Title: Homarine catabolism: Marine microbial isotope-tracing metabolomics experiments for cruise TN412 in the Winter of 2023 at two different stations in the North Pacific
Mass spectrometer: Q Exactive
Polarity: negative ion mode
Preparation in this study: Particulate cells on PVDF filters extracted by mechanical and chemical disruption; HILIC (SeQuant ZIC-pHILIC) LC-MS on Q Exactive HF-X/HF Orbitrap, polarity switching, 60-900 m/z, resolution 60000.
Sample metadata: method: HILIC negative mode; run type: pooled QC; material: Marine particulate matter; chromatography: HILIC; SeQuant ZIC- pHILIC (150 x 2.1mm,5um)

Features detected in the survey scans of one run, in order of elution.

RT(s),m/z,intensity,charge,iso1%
732,328.880,4.8e4,-,-
735,107.024,1.8e5,-,-
735,190.073,8.4e4,-,-
735,142.040,6.6e4,-,-
735,228.089,5.3e4,-,-
735,88.039,4.6e4,-,-
736,146.045,1.5e5,-,-
736,346.877,6.2e4,-,-
736,112.039,4.6e4,-,-
737,92.024,4.6e5,-,-
737,115.075,2.4e5,-,-
737,108.019,1.8e5,-,-
737,89.013,1.1e5,-,-
737,204.089,4.7e4,-,-
737,214.933,4.7e4,-,-
737,158.072,4.7e4,-,-
737,247.912,4.6e4,-,-
737,158.035,4.5e4,-,-
738,203.093,6.0e4,-,-
739,122.967,1.5e5,-,-
740,346.056,1.2e5,-,-
741,66.009,2.9e5,-,-
741,61.027,6.4e4,-,-
741,84.027,4.6e4,-,-
742,104.034,2.0e5,-,-
744,76.987,1.5e5,-,-
744,69.008,1.3e5,-,-
744,76.003,4.7e4,-,-
745,214.080,1.1e5,-,-
745,61.036,8.0e4,-,-
745,304.921,4.6e4,-,-
745,100.985,2.9e5,-,-
745,150.030,6.1e4,-,-
746,236.030,4.7e4,-,-
746,206.937,4.6e4,-,-
747,98.966,1.1e5,-,-
748,214.048,4.3e5,1,11
748,74.024,2.7e5,-,-
748,262.908,6.1e4,-,-
749,129.091,1.0e5,-,-
749,188.056,7.4e4,-,-
749,122.071,4.7e4,-,-
749,200.057,4.6e4,-,-
750,92.049,1.1e5,-,-
751,127.050,6.0e4,-,-
751,171.138,5.1e4,-,-
751,72.008,4.5e4,-,-
754,61.028,6.1e4,-,-
754,115.029,5.0e4,-,-
755,226.054,8.5e4,-,-
755,93.017,4.8e4,-,-
756,133.051,2.7e5,-,-
756,208.020,1.1e5,-,-
756,272.054,6.9e4,-,-
756,162.078,5.1e4,-,-
757,149.055,1.1e5,-,-
758,147.042,4.3e5,1,11
758,186.025,1.9e5,-,-
758,315.081,8.8e4,-,-
758,106.068,8.3e4,-,-
758,151.056,8.1e4,-,-
758,291.991,7.3e4,-,-
758,337.063,7.2e4,-,-
758,134.048,5.3e4,-,-
758,283.638,4.4e4,-,-
759,151.062,4.4e5,-,-
759,152.059,4.3e5,-,-
759,226.018,1.0e5,-,-
759,103.052,6.5e4,-,-
759,273.992,5.3e4,-,-
759,131.082,5.0e4,-,-
759,315.069,4.6e4,-,-
760,150.059,9.8e4,-,-
760,202.003,8.3e4,-,-
760,129.031,6.0e4,-,-
760,169.030,5.9e4,-,-
760,150.052,4.5e4,-,-
761,194.996,7.7e4,-,-
761,107.065,5.2e4,-,-
763,116.928,2.8e5,-,-
763,255.233,1.4e5,-,-
763,214.080,1.3e5,-,-
763,211.912,5.2e4,-,-
764,131.035,2.6e5,-,-
764,181.014,7.7e4,-,-
764,61.027,7.3e4,-,-
765,61.001,3.7e5,-,-
765,117.045,4.5e4,-,-
766,339.037,1.5e5,-,-
766,339.025,6.3e4,-,-
767,75.993,1.6e5,-,-
767,361.019,6.0e4,-,-
768,61.017,3.8e5,-,-
768,93.033,3.1e5,1,8
768,160.061,1.2e5,-,-
768,193.071,1.2e5,-,-
774,154.011,9.5e4,-,-
774,88.039,8.9e4,-,-
777,84.019,1.3e5,-,-
777,148.961,9.6e4,-,-
777,94.004,6.3e4,-,-
777,154.061,5.5e4,-,-
777,117.045,4.9e4,-,-
777,176.082,4.9e4,-,-
777,148.062,4.6e4,-,-
778,82.040,4.0e5,-,-
778,82.029,3.3e5,-,-
778,97.040,1.4e5,-,-
778,125.035,1.3e5,-,-
778,111.019,1.2e5,-,-
778,84.027,5.7e4,-,-
779,213.074,1.5e5,-,-
779,188.939,9.2e4,-,-
779,236.915,4.9e4,-,-
780,141.001,9.8e4,-,-
783,72.008,5.6e4,-,-
784,328.880,5.1e4,-,-
789,162.959,1.9e5,-,-
789,415.146,1.8e5,-,-
789,228.932,1.3e5,-,-
789,294.904,5.5e4,-,-
789,148.062,4.5e4,-,-
792,211.912,7.6e4,-,-
792,212.236,4.5e4,-,-
793,71.013,4.7e4,-,-
794,171.006,1.7e5,-,-
795,66.009,3.4e5,-,-
795,76.987,1.1e5,-,-
795,137.035,1.0e5,-,-
795,162.078,7.1e4,-,-
795,182.955,4.8e4,-,-
795,61.027,8.4e4,-,-
796,73.028,2.6e5,-,-
796,132.983,1.5e5,-,-
796,135.030,6.6e4,-,-
796,72.992,4.5e4,-,-
797,147.029,2.6e5,-,-
797,165.019,7.7e4,-,-
797,151.039,5.2e4,-,-
798,61.017,2.6e5,-,-
798,239.923,5.4e4,-,-
799,61.001,1.9e5,-,-
799,248.922,7.9e4,-,-
799,297.886,5.2e4,-,-
799,129.018,4.6e4,-,-
800,97.040,1.1e5,-,-
800,323.029,7.4e4,-,-
800,206.937,4.5e4,-,-
801,92.032,6.1e4,-,-
803,61.017,3.9e5,-,-
803,211.912,6.4e4,-,-
803,142.962,5.4e4,-,-
806,121.051,4.8e5,-,-
806,134.035,4.2e5,-,-
806,163.062,4.1e5,1,8
806,122.035,4.1e5,-,-
806,118.040,3.9e5,-,-
806,186.078,2.8e5,-,-
806,116.024,1.8e5,-,-
806,160.051,1.6e5,-,-
806,172.062,1.6e5,-,-
806,96.056,1.4e5,-,-
806,202.073,1.2e5,-,-
806,201.078,1.2e5,-,-
806,184.062,1.1e5,-,-
806,119.060,9.5e4,-,-
806,196.062,8.9e4,-,-
806,228.089,8.1e4,-,-
806,203.094,7.1e4,-,-
806,164.082,6.8e4,-,-
806,115.029,6.8e4,-,-
806,143.035,6.6e4,-,-
806,191.057,6.5e4,-,-
806,146.054,6.3e4,-,-
806,204.089,6.1e4,-,-
806,151.051,5.5e4,-,-
806,94.040,5.3e4,-,-
806,176.057,5.1e4,-,-
806,176.082,4.9e4,-,-
806,84.027,4.8e4,-,-
807,225.089,7.1e4,-,-
807,167.997,5.0e4,-,-
807,399.047,4.5e4,-,-
808,61.001,3.8e5,-,-
810,87.019,4.9e4,-,-
811,101.023,1.1e5,-,-
811,159.030,5.4e4,-,-
812,76.990,1.9e5,-,-
812,61.003,8.3e4,-,-
813,145.013,2.0e5,-,-
813,182.955,4.6e4,-,-
814,177.040,7.2e4,-,-
815,246.930,1.6e5,-,-
817,108.056,1.3e5,-,-
817,190.073,1.2e5,-,-
817,328.880,6.1e4,-,-
817,169.051,5.9e4,-,-
818,203.929,5.0e4,-,-
819,92.049,1.1e5,-,-
819,294.904,6.1e4,-,-
820,247.912,8.7e4,-,-
821,333.060,9.3e4,-,-
822,61.017,2.1e5,-,-
823,89.023,1.1e5,-,-
824,210.059,7.1e4,-,-
824,112.039,6.3e4,-,-
824,112.998,5.2e4,-,-
825,119.024,1.2e5,-,-
825,61.998,1.0e5,-,-
825,95.060,4.4e4,-,-
826,61.027,7.2e4,-,-
826,203.093,4.8e4,-,-
826,176.082,4.6e4,-,-
827,137.046,5.8e4,-,-
827,166.957,5.6e4,-,-
827,228.089,4.7e4,-,-
827,61.037,4.4e4,-,-
829,61.001,3.4e5,-,-
829,175.024,2.5e5,-,-
829,171.138,4.6e4,-,-
829,297.886,4.6e4,-,-
830,351.879,4.9e4,-,-
831,93.033,3.2e5,-,-
831,61.017,2.8e5,-,-
836,122.035,3.6e5,-,-
836,179.056,2.7e5,-,-
836,132.019,5.9e4,-,-
836,117.045,5.0e4,-,-
836,191.057,4.7e4,-,-
836,176.046,4.5e4,-,-
837,103.003,2.4e5,-,-
837,121.029,2.1e5,-,-
837,71.013,5.8e4,-,-
837,117.928,4.9e4,-,-
837,256.891,4.5e4,-,-
838,158.007,1.7e5,-,-
838,115.003,1.1e5,-,-
843,92.024,4.8e5,-,-
843,61.036,7.3e4,-,-
843,117.019,7.1e4,-,-
843,193.073,4.7e4,-,-
844,61.027,6.7e4,-,-
844,205.073,4.9e4,-,-
844,339.871,4.8e4,-,-
846,107.036,4.4e5,-,-
846,286.889,6.6e4,-,-
846,239.923,5.9e4,-,-
846,215.010,5.6e4,-,-
846,171.138,5.6e4,-,-
848,61.017,3.0e5,-,-
850,156.942,2.1e5,-,-
852,180.958,2.4e5,-,-
852,76.987,1.4e5,-,-
853,61.002,1.5e5,-,-
853,262.908,7.2e4,-,-
854,76.990,1.8e5,-,-
854,101.060,1.7e5,-,-
854,191.093,6.1e4,-,-
854,298.896,5.0e4,-,-
856,359.867,4.4e4,-,-
857,312.902,7.6e4,-,-
857,134.981,5.6e4,-,-
858,346.877,7.1e4,-,-
858,241.012,6.2e4,-,-
859,182.955,4.5e4,-,-
861,132.983,1.7e5,-,-
861,143.107,1.3e5,-,-
864,140.965,2.4e5,1,16
864,151.062,6.1e4,-,-
864,227.916,8.6e4,-,-
864,169.098,5.5e4,-,-
865,115.075,2.4e5,-,-
866,61.004,4.6e4,-,-
867,225.089,6.6e4,-,-
867,297.886,5.0e4,-,-
867,180.077,4.8e4,-,-
868,61.002,1.9e5,-,-
868,133.984,5.5e4,-,-
869,61.036,6.5e4,-,-
869,72.992,5.1e4,-,-
870,61.017,3.6e5,-,-
870,280.906,1.2e5,-,-
870,236.915,7.3e4,-,-
871,82.040,3.2e5,-,-
871,116.939,9.6e4,-,-
871,166.062,7.6e4,-,-
871,211.912,4.6e4,-,-
872,178.062,7.1e4,-,-
872,185.083,6.6e4,-,-
872,198.956,6.0e4,-,-
872,244.904,5.9e4,-,-
872,94.040,5.7e4,-,-
872,228.089,5.7e4,-,-
872,199.062,5.3e4,-,-
872,107.037,5.2e4,-,-
872,159.030,4.7e4,-,-
872,93.045,4.7e4,-,-
872,148.062,4.6e4,-,-
872,243.100,4.6e4,-,-
872,131.060,4.4e4,-,-
874,158.072,5.5e4,-,-
877,94.004,8.2e4,-,-
877,132.019,5.1e4,-,-
877,101.035,4.6e4,-,-
878,210.078,6.6e4,-,-
878,117.020,6.2e4,-,-
878,169.051,5.1e4,-,-
879,148.051,4.1e5,-,-
879,189.078,1.4e5,-,-
879,222.915,1.3e5,-,-
879,114.019,1.0e5,-,-
879,94.029,9.7e4,-,-
879,100.039,6.4e4,-,-
879,164.082,6.3e4,-,-
879,200.094,6.2e4,-,-
879,203.093,5.9e4,-,-
879,147.030,5.9e4,-,-
879,112.039,5.8e4,-,-
879,196.062,5.0e4,-,-
879,294.904,4.9e4,-,-
880,61.027,6.9e4,-,-
880,146.054,5.3e4,-,-
880,191.057,5.0e4,-,-
882,304.921,5.8e4,-,-
882,244.904,4.7e4,-,-
883,214.933,6.9e4,-,-
883,272.924,4.8e4,-,-
884,238.949,1.0e5,-,-
884,339.871,5.0e4,-,-
885,131.035,2.4e5,-,-
885,256.911,1.0e5,-,-
885,265.910,5.5e4,-,-
885,328.880,4.6e4,-,-
886,172.976,9.4e4,-,-
886,297.886,4.6e4,-,-
886,206.952,4.5e4,-,-
886,223.046,4.5e4,-,-
888,168.981,4.8e4,-,-
890,148.961,1.6e5,-,-
890,188.954,7.0e4,-,-
891,289.897,7.1e4,-,-
891,139.050,6.0e4,-,-
891,212.017,4.5e4,-,-
894,122.035,4.1e5,-,-
894,150.030,8.1e4,-,-
894,138.030,7.4e4,-,-
894,205.073,5.0e4,-,-
895,82.040,3.9e5,-,-
895,82.029,3.7e5,-,-
895,110.035,3.1e5,-,-
895,65.997,2.3e5,-,-
895,108.019,1.9e5,-,-
895,98.024,1.8e5,-,-
895,200.986,1.7e5,-,-
895,125.035,1.6e5,-,-
895,99.019,1.2e5,-,-
895,140.046,1.1e5,-,-
895,61.036,1.0e5,-,-
895,173.083,1.0e5,-,-
895,76.003,7.2e4,-,-
896,61.017,2.5e5,-,-
897,136.051,4.8e5,-,-
897,157.051,4.6e5,-,-
897,171.067,4.4e5,-,-
897,103.998,3.7e5,-,-
897,93.008,3.5e5,-,-
897,137.940,2.9e5,-,-
898,96.712,4.9e5,-,-
898,66.009,4.2e5,-,-
899,147.067,3.4e5,-,-
899,61.115,2.9e5,-,-
899,73.028,2.4e5,-,-
900,96.870,3.3e5,-,-
902,95.951,4.6e5,-,-
902,232.874,3.9e5,-,-
902,81.952,3.8e5,-,-
902,226.881,3.3e5,-,-
906,97.030,3.8e5,-,-
906,198.919,2.8e5,-,-
909,100.959,4.0e5,-,-
910,137.940,2.9e5,-,-
910,123.935,2.8e5,-,-
911,133.051,4.9e5,-,-
912,73.028,2.9e5,-,-
914,91.021,3.5e5,-,-
914,158.007,2.9e5,-,-
914,103.998,4.9e5,-,-
914,61.115,2.5e5,-,-
914,143.107,2.0e5,-,-
914,218.893,1.8e5,-,-
915,97.010,4.9e5,-,-
915,108.019,3.6e5,-,-
915,76.969,2.0e5,-,-
916,101.060,2.7e5,-,-
917,97.040,1.9e5,-,-
918,115.075,3.1e5,-,-
919,61.017,4.0e5,-,-
919,138.937,1.7e5,-,-
921,283.264,1.6e5,-,-
922,226.054,1.5e5,-,-
